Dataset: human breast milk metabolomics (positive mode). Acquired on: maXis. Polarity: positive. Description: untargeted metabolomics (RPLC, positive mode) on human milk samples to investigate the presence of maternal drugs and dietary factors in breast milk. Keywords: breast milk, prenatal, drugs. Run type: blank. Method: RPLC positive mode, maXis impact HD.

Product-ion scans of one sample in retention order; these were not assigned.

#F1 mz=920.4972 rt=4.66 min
110.0711, 488
120.0782, 570
129.1039, 999
133.9803, 474
152.1458, 481
172.0935, 555
199.1811, 666
282.1965, 503
299.1777, 466
300.1653, 518
301.1439, 533
315.1845, 548
366.2545, 466
523.2012, 496
528.2969, 474
565.9749, 474
695.7794, 474
748.3691, 481

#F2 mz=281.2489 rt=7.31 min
84.9329, 120
95.0886, 86
106.0733, 102
112.9201, 97
121.0331, 219
148.0471, 81
149.0235, 999
152.1040, 106
155.0899, 104
159.8894, 81
182.0972, 95
190.8783, 93
196.0568, 131
201.9709, 104
220.0560, 97
223.0903, 86
240.2764, 97
255.1481, 129

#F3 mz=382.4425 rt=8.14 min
113.0956, 100
149.0937, 95
155.0801, 85
159.1138, 137
161.0202, 141
174.9846, 89
175.0950, 85
181.8399, 106
184.8872, 111
191.1642, 110
207.0424, 132
214.2550, 527
220.8811, 104
258.0045, 108
262.1366, 128
339.8927, 137
357.2264, 102
382.4384, 999

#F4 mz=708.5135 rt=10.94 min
251.0477, 35
383.1422, 33
439.2042, 182
440.2067, 90
495.2666, 882
496.2705, 214
497.2683, 39
551.3298, 956
552.3326, 371
553.3309, 137
607.3918, 999
608.3965, 317
609.3966, 40
663.4542, 777
664.4578, 353
665.4600, 75
706.4850, 33
708.5162, 34

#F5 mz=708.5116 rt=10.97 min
247.2098, 161
439.2038, 142
495.2668, 944
496.2726, 285
497.2707, 112
551.3295, 999
551.4091, 112
552.3309, 264
553.3372, 150
607.3925, 984
608.3964, 380
609.3928, 283
663.4568, 799
664.4564, 228
665.4563, 174
705.4830, 123
706.4691, 129
708.5013, 103

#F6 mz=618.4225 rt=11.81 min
107.9685, 565
121.0630, 886
133.0857, 608
143.0170, 599
148.9828, 478
149.1115, 487
158.9654, 999
163.1136, 504
181.0908, 582
213.0150, 878
245.1084, 478
294.9375, 469
326.9796, 469
352.9426, 513
354.0376, 565
433.1257, 504
558.0344, 478
615.5821, 469

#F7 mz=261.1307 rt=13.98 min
90.9783, 86
118.0704, 89
121.0643, 102
128.0613, 148
132.0565, 164
147.0809, 128
149.0589, 100
152.0645, 98
158.0870, 99
164.1080, 125
166.9840, 88
167.0687, 102
189.0939, 92
195.0085, 89
206.1185, 146
220.1689, 130
245.1599, 99
261.1306, 999

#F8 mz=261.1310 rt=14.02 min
107.0491, 227
119.0855, 246
121.9617, 171
123.0460, 204
132.0553, 160
133.0628, 317
146.0725, 259
147.0777, 247
149.0602, 172
161.0950, 494
164.1070, 183
174.0651, 247
177.0898, 194
179.1063, 162
205.1214, 174
206.1192, 210
220.1657, 207
261.1292, 999
